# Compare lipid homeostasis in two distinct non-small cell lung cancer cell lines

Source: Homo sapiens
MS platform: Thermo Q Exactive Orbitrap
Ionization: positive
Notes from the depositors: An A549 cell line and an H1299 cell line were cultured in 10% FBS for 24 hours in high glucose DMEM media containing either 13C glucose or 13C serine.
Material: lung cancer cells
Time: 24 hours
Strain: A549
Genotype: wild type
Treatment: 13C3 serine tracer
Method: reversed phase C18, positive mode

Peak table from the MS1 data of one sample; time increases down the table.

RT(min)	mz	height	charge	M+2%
12.51	756.6326	6.0e5	-	-
12.51	878.8065	5.5e5	-	-
12.51	782.7225	5.0e5	-	-
12.51	660.5398	4.9e5	-	-
12.51	705.6128	4.9e5	-	-
12.51	808.6200	4.8e5	-	-
12.51	738.5898	4.0e5	-	-
12.51	657.5947	4.0e5	-	-
12.51	1477.0779	3.8e5	-	-
12.51	411.3460	2.2e5	-	-
12.53	850.5884	2.2e6	1	-
12.53	841.5683	7.0e5	1	-
12.53	617.5492	5.2e5	-	-
12.53	757.6360	5.0e5	-	-
12.53	837.7283	4.6e5	1	-
12.53	1110.7035	4.3e5	-	-
12.53	802.5333	3.9e5	-	-
12.53	840.5242	3.5e5	1	-
12.53	718.6476	3.1e5	-	-
12.53	564.5415	3.1e5	-	-
12.54	814.5398	9.6e5	-	-
12.54	932.5941	4.4e5	-	-
12.54	853.5671	4.3e5	-	-
12.54	788.5180	4.1e5	-	-
12.54	690.5415	4.0e5	-	-
12.54	742.6177	2.9e5	-	-
12.56	732.5873	1.3e6	-	-
12.56	826.5438	8.7e5	1	72
12.56	823.6846	6.3e5	1	-
12.56	819.6920	4.8e5	-	-
12.56	1221.3475	4.2e5	-	-
12.56	769.6706	3.7e5	-	-
12.56	706.5374	3.7e5	1	-
12.56	1547.1183	3.5e5	-	-
12.56	838.5714	2.4e5	-	-
12.57	791.5634	1.6e6	-	-
12.57	916.6008	1.2e6	1	-
12.57	877.8018	1.1e6	-	-
12.57	572.4873	9.7e5	1	-
12.57	871.6631	9.3e5	1	-
12.57	892.5562	9.2e5	-	-
12.57	840.5864	8.5e5	-	-
12.57	894.5585	5.6e5	-	-
12.57	904.5997	5.6e5	1	-
12.57	919.5754	5.4e5	-	-
12.57	859.6622	4.5e5	-	-
12.57	880.5576	4.4e5	-	-
12.57	870.5989	3.8e5	-	-
12.57	902.5253	3.7e5	-	-
12.57	1478.0855	3.4e5	1	-
12.57	882.5570	3.1e5	-	-
12.57	458.3910	2.8e5	-	-
12.58	772.5250	2.3e6	1	-
12.58	912.6464	1.2e6	1	-
12.58	587.5392	1.1e6	-	-
12.58	635.5397	1.0e6	1	-
12.58	846.6385	8.1e5	-	-
12.58	386.2375	4.0e5	-	-
12.58	508.2818	4.0e5	-	-
12.58	549.5434	3.8e5	-	-
12.58	390.2762	3.5e5	-	-
12.58	878.4830	3.1e5	-	-
12.58	385.2731	3.0e5	-	-
12.58	907.5725	2.7e5	-	-
12.60	329.1933	2.9e5	-	-
12.60	1567.1044	2.4e5	-	-
12.61	742.5354	2.1e6	1	-
12.61	282.0499	1.2e6	-	-
12.61	819.5594	6.4e5	-	-
12.61	1134.7855	5.0e5	-	-
12.61	1158.7774	3.2e5	-	-
12.62	866.5856	2.6e6	1	25
12.62	788.6610	2.2e6	1	-
12.62	817.5535	2.1e6	-	-
12.62	842.5383	1.6e6	1	40
12.62	821.6529	1.5e6	-	-
12.62	809.6395	1.2e6	1	-
12.62	579.5349	1.1e6	1	-
12.62	548.5397	9.8e5	-	-
12.62	735.6074	8.8e5	-	-
12.62	550.5456	6.1e5	1	-
12.62	785.0818	5.6e5	-	-
12.62	693.6127	5.0e5	-	-
12.62	1126.6982	4.8e5	-	-
12.62	872.6132	3.4e5	-	-
12.62	397.3096	2.8e5	-	-
12.62	325.1125	2.6e5	-	-
12.64	1558.1168	1.0e6	1	66
12.64	303.2164	3.8e5	-	-
12.64	1535.1152	3.5e5	-	-
12.65	1536.1334	2.0e6	1	52
12.65	790.5614	1.7e6	-	-
12.65	1514.1508	1.1e6	1	45
12.65	878.5238	1.0e6	1	-
12.65	1480.1107	7.4e5	1	66
12.65	551.3283	5.2e5	-	-
12.65	294.3153	4.8e5	-	-
12.65	836.7701	4.4e5	-	-
12.65	1503.0945	3.7e5	-	-
12.65	953.8182	3.4e5	-	-
